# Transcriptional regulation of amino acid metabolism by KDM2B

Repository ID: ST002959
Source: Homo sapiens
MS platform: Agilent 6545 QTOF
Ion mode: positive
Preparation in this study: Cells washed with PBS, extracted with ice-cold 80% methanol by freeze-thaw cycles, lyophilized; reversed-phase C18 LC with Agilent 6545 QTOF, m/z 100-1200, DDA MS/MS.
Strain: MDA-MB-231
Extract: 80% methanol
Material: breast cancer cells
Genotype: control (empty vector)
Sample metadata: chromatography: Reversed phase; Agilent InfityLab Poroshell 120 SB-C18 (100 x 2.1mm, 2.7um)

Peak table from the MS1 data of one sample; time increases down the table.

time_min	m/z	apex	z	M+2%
5.30	229.1180	3.7e5	-	-
5.30	120.0654	2.0e5	-	-
5.32	127.0389	6.0e5	-	-
5.33	173.0285	6.8e5	-	-
5.34	264.1434	3.4e5	1	-
5.34	146.0809	2.0e5	-	-
5.34	152.0703	1.6e5	-	-
5.37	190.0527	4.7e5	-	-
5.38	281.1123	1.1e6	1	2
5.38	150.0580	5.4e5	-	-
5.38	250.1276	2.0e5	1	-
5.39	253.1210	1.6e6	1	-
5.39	222.0787	1.4e6	1	-
5.39	277.1176	5.0e5	-	-
5.41	493.1951	1.6e5	1	-
5.44	310.1490	3.1e5	1	-
5.46	413.2016	3.9e5	1	-
5.46	229.1543	2.4e5	-	-
5.46	458.2606	1.9e5	1	-
5.47	258.6618	1.5e6	2	-
5.47	152.1277	6.1e5	-	-
5.49	293.1152	6.3e5	1	-
5.49	180.1590	5.0e5	-	-
5.50	332.1809	2.2e5	-	-
5.52	192.0651	1.3e6	1	-
5.52	393.1793	9.9e5	1	4
5.52	367.1496	2.5e5	1	-
5.52	125.0387	2.2e5	-	-
5.52	237.1223	1.7e5	-	-
5.53	270.1537	5.0e5	1	-
5.53	253.1276	2.1e5	-	-
5.53	298.1848	2.0e5	-	-
5.53	277.1176	1.9e5	-	-
5.53	215.0912	1.7e5	-	-
5.57	1094.4461	5.5e5	1	-
5.57	1094.1958	3.9e5	2	-
5.57	1094.9456	2.5e5	-	-
5.57	875.3560	2.2e5	1	-
5.58	284.2063	5.8e5	1	-
5.58	875.5575	4.6e5	1	-
5.58	875.7561	4.5e5	-	-
5.58	875.9584	4.3e5	-	-
5.58	876.1590	2.4e5	-	-
5.58	1093.9410	1.9e5	-	-
5.59	160.0424	1.6e6	-	-
5.59	178.0530	5.9e5	-	-
5.59	279.1368	3.1e5	1	-
5.59	195.0794	2.4e5	-	-
5.61	263.1417	1.3e6	-	-
5.62	324.0923	1.5e6	1	4
5.62	136.0616	1.4e6	-	-
5.62	296.0803	7.3e5	1	-
5.62	338.1080	6.4e5	-	-
5.62	323.0958	3.4e5	-	-
5.62	356.1181	2.0e5	1	-
5.64	383.1491	6.1e5	1	4
5.64	269.0944	2.0e5	-	-
5.65	478.7519	2.8e5	2	-
5.71	216.1226	2.0e5	-	-
5.74	404.7051	2.2e5	1	-
5.79	264.0931	1.4e6	2	-
5.79	527.1794	1.4e6	1	3
5.79	130.1589	8.2e5	-	-
5.79	120.0806	7.2e5	-	-
5.79	421.2555	4.1e5	1	-
5.81	277.1175	4.6e5	-	-
5.81	333.1554	4.1e5	-	-
5.81	204.1226	3.0e5	-	-
5.81	232.1535	2.3e5	-	-
5.81	419.1969	2.2e5	2	-
5.83	136.9893	8.4e5	-	-
5.85	190.1068	3.8e5	-	-
5.85	248.0334	2.0e5	-	-
5.86	157.1332	8.0e5	-	-
5.86	246.1692	6.3e5	-	-
5.87	86.0604	3.5e5	-	-
5.88	161.9810	2.3e5	-	-
5.89	345.1110	2.5e5	-	-
5.90	160.1327	7.4e5	-	-
5.90	217.0962	5.9e5	-	-
5.90	147.1011	1.7e5	-	-
5.92	129.0907	8.2e5	-	-
5.92	264.1433	3.7e5	1	-
5.92	470.6165	2.5e5	3	-
5.92	120.0654	2.1e5	-	-
5.93	302.1591	2.3e5	1	-
5.94	601.3340	3.6e5	1	10
5.94	265.1538	1.7e5	-	-
5.95	247.0736	1.6e6	-	-
5.95	166.9846	3.5e5	-	-
5.95	274.1274	1.9e5	1	-
5.95	301.1702	1.6e5	2	-
5.95	168.0076	1.6e5	-	-
5.98	238.0734	4.2e5	-	-
5.98	457.2528	3.6e5	2	-
5.98	252.0891	2.1e5	-	-
5.99	366.1653	2.2e5	1	-
6.00	264.0931	1.5e6	2	-
6.01	527.1795	1.6e6	1	-
6.02	143.1063	2.2e5	-	-
